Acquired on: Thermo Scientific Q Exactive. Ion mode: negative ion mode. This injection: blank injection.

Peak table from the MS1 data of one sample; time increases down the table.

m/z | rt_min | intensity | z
154.940 | 12.93 | 2.5e4 | -
105.955 | 12.94 | 4.0e4 | -
98.972 | 12.94 | 3.3e4 | -
96.939 | 12.94 | 2.7e4 | -
306.076 | 12.95 | 2.4e4 | -
203.056 | 12.96 | 3.3e4 | -
189.040 | 12.98 | 4.1e4 | -
240.871 | 12.98 | 4.1e4 | -
162.893 | 12.98 | 3.6e4 | -
336.898 | 12.98 | 2.5e4 | -
159.894 | 12.98 | 2.3e4 | -
238.870 | 12.99 | 2.8e4 | -
171.910 | 12.99 | 2.6e4 | -
243.009 | 12.99 | 2.2e4 | -
237.871 | 13.00 | 2.9e4 | -
156.895 | 13.00 | 2.3e4 | -
79.957 | 13.00 | 2.0e4 | -
156.998 | 13.01 | 1.3e5 | -
132.030 | 13.01 | 2.4e4 | -
160.893 | 13.01 | 2.4e4 | -
187.025 | 13.01 | 2.2e4 | -
175.025 | 13.02 | 6.2e4 | -
173.965 | 13.02 | 4.0e4 | -
98.956 | 13.02 | 3.6e4 | -
155.063 | 13.02 | 3.3e4 | -
234.872 | 13.02 | 2.5e4 | -
173.009 | 13.02 | 2.0e4 | -
145.014 | 13.02 | 2.0e4 | -
225.004 | 13.02 | 2.0e4 | -
262.953 | 13.03 | 2.2e4 | -
288.950 | 13.05 | 2.3e4 | -
134.025 | 13.06 | 2.1e4 | -
196.976 | 13.07 | 4.2e4 | -
216.919 | 13.07 | 3.7e4 | -
181.938 | 13.07 | 3.6e4 | -
194.937 | 13.07 | 2.9e4 | -
123.035 | 13.07 | 2.4e4 | -
294.993 | 13.07 | 2.3e4 | -
97.000 | 13.08 | 4.3e4 | -
196.904 | 13.08 | 3.8e4 | -
161.009 | 13.08 | 2.0e4 | -
135.045 | 13.10 | 9.7e4 | -
181.938 | 13.10 | 2.5e4 | -
237.953 | 13.11 | 2.4e4 | -
159.939 | 13.12 | 2.4e4 | -
115.921 | 13.13 | 7.4e4 | -
118.927 | 13.13 | 5.6e4 | -
98.974 | 13.13 | 4.1e4 | -
314.930 | 13.13 | 3.3e4 | -
158.939 | 13.14 | 1.6e5 | -
161.913 | 13.14 | 1.3e5 | -
114.934 | 13.14 | 9.7e4 | -
174.934 | 13.14 | 2.1e4 | -
132.923 | 13.15 | 4.1e4 | -
216.853 | 13.15 | 2.2e4 | -
196.902 | 13.16 | 5.7e4 | -
273.883 | 13.16 | 5.6e4 | -
96.939 | 13.16 | 4.5e4 | -
154.939 | 13.16 | 3.5e4 | -
135.895 | 13.16 | 3.3e4 | -
505.988 | 13.16 | 2.5e4 | -
180.030 | 13.16 | 2.1e4 | -
107.036 | 13.16 | 2.1e4 | -
187.905 | 13.16 | 2.0e4 | -
192.911 | 13.17 | 1.0e5 | -
123.036 | 13.17 | 2.3e4 | -
180.952 | 13.18 | 3.3e4 | -
119.049 | 13.18 | 2.9e4 | -
160.935 | 13.18 | 2.5e4 | -
156.998 | 13.19 | 1.5e5 | -
196.895 | 13.19 | 8.9e4 | -
314.905 | 13.19 | 6.9e4 | -
301.906 | 13.19 | 4.4e4 | -
237.943 | 13.19 | 2.9e4 | -
396.854 | 13.19 | 2.0e4 | -
118.992 | 13.21 | 6.9e4 | -
187.134 | 13.22 | 2.1e4 | -
106.025 | 13.24 | 3.8e4 | -
100.991 | 13.24 | 2.1e4 | -
299.201 | 13.25 | 2.4e4 | -
95.010 | 13.25 | 2.3e4 | -
278.949 | 13.26 | 2.2e4 | -
279.924 | 13.27 | 3.2e4 | -
356.861 | 13.27 | 2.9e4 | -
157.976 | 13.28 | 1.2e5 | -
140.963 | 13.29 | 5.4e4 | -
96.939 | 13.29 | 4.6e4 | -
105.955 | 13.29 | 3.5e4 | -
259.924 | 13.30 | 4.9e4 | -
380.869 | 13.30 | 2.5e4 | -
123.035 | 13.32 | 2.8e4 | -
141.070 | 13.33 | 5.6e4 | -
155.063 | 13.33 | 3.7e4 | -
96.939 | 13.35 | 3.4e4 | -
105.955 | 13.35 | 3.2e4 | -
140.964 | 13.36 | 5.6e4 | -
107.036 | 13.36 | 2.0e4 | -
280.909 | 13.38 | 2.3e4 | -
119.050 | 13.39 | 2.9e4 | -
356.898 | 13.39 | 2.7e4 | -
200.023 | 13.40 | 9.3e4 | -
182.989 | 13.43 | 4.0e4 | -
165.041 | 13.44 | 4.4e4 | -
278.920 | 13.47 | 4.1e4 | -
146.063 | 13.48 | 1.2e5 | -
356.171 | 13.49 | 2.9e4 | -
96.985 | 13.49 | 2.5e4 | -
91.030 | 13.51 | 2.0e4 | -
140.964 | 13.52 | 5.4e4 | -
154.940 | 13.52 | 3.4e4 | -
141.071 | 13.53 | 4.9e4 | -
97.001 | 13.53 | 3.7e4 | -
155.064 | 13.53 | 3.1e4 | -
106.025 | 13.53 | 2.8e4 | -
185.093 | 13.54 | 2.5e4 | -
141.092 | 13.54 | 2.2e4 | -
105.955 | 13.55 | 3.0e4 | -
154.939 | 13.56 | 3.7e4 | -
119.021 | 13.56 | 2.5e4 | -
156.998 | 13.57 | 1.7e5 | -
315.254 | 13.57 | 2.0e4 | -
146.908 | 13.60 | 2.0e4 | -
196.904 | 13.60 | 2.0e4 | -
134.973 | 13.61 | 2.6e4 | -
171.077 | 13.63 | 3.1e4 | -
119.050 | 13.63 | 2.6e4 | -
220.082 | 13.63 | 2.1e4 | -
232.082 | 13.63 | 2.1e4 | -
271.228 | 13.63 | 2.0e4 | -
156.998 | 13.66 | 1.6e5 | -
136.962 | 13.66 | 2.1e4 | -
135.045 | 13.68 | 8.5e4 | -
140.963 | 13.71 | 5.8e4 | -
141.071 | 13.76 | 5.0e4 | -
98.974 | 13.76 | 3.5e4 | -
97.001 | 13.76 | 3.5e4 | -
123.036 | 13.76 | 2.3e4 | -
155.064 | 13.77 | 3.2e4 | -
105.954 | 13.77 | 2.9e4 | -
134.025 | 13.77 | 2.0e4 | -
140.963 | 13.79 | 5.9e4 | -
119.050 | 13.79 | 2.7e4 | -
160.061 | 13.80 | 2.2e4 | -
172.142 | 13.82 | 2.1e4 | -
135.045 | 13.83 | 9.7e4 | -
258.921 | 13.83 | 2.4e4 | -
119.022 | 13.84 | 2.7e4 | -
267.090 | 13.86 | 2.3e4 | -
201.020 | 13.86 | 2.1e4 | -
182.989 | 13.87 | 5.1e4 | -
141.071 | 13.87 | 4.5e4 | -
97.001 | 13.87 | 3.0e4 | -
155.064 | 13.87 | 2.9e4 | -
140.025 | 13.87 | 2.1e4 | -
134.973 | 13.87 | 2.0e4 | -
157.994 | 13.89 | 2.0e4 | -
193.108 | 13.90 | 2.0e4 | -
156.998 | 13.94 | 1.5e5 | -
141.070 | 13.94 | 5.8e4 | -
106.024 | 13.94 | 3.0e4 | -
135.045 | 13.95 | 8.2e4 | -
154.940 | 13.95 | 3.0e4 | -
105.955 | 13.95 | 2.8e4 | -
137.028 | 13.95 | 2.8e4 | -
196.904 | 13.95 | 2.0e4 | -
161.022 | 13.96 | 2.5e4 | -
305.172 | 13.98 | 2.1e4 | -
119.050 | 14.02 | 3.2e4 | -
208.082 | 14.03 | 5.6e4 | -
167.038 | 14.03 | 4.5e4 | -
185.093 | 14.03 | 2.8e4 | -
352.213 | 14.03 | 2.5e4 | -
103.015 | 14.03 | 2.5e4 | -
178.072 | 14.03 | 2.3e4 | -
156.067 | 14.03 | 2.3e4 | -
125.024 | 14.03 | 2.1e4 | -
155.046 | 14.03 | 2.0e4 | -
187.134 | 14.03 | 2.0e4 | -
235.181 | 14.05 | 1.5e5 | -
346.260 | 14.05 | 6.0e4 | -
197.093 | 14.05 | 3.9e4 | -
97.001 | 14.05 | 3.3e4 | -
171.077 | 14.05 | 3.2e4 | -
127.051 | 14.05 | 2.3e4 | -
220.082 | 14.05 | 2.2e4 | -
91.030 | 14.05 | 2.2e4 | -
227.129 | 14.05 | 2.0e4 | -
146.063 | 14.06 | 1.4e5 | -
145.067 | 14.06 | 3.9e4 | -
112.052 | 14.06 | 2.3e4 | -
215.129 | 14.06 | 2.0e4 | -
271.228 | 14.06 | 1.9e4 | -
118.993 | 14.07 | 1.7e5 | 1
182.989 | 14.08 | 4.6e4 | -
135.045 | 14.09 | 8.3e4 | -
251.148 | 14.09 | 2.3e4 | -
123.035 | 14.10 | 2.3e4 | -
140.963 | 14.14 | 5.6e4 | -
147.093 | 14.16 | 2.1e4 | -
278.932 | 14.18 | 4.1e4 | -
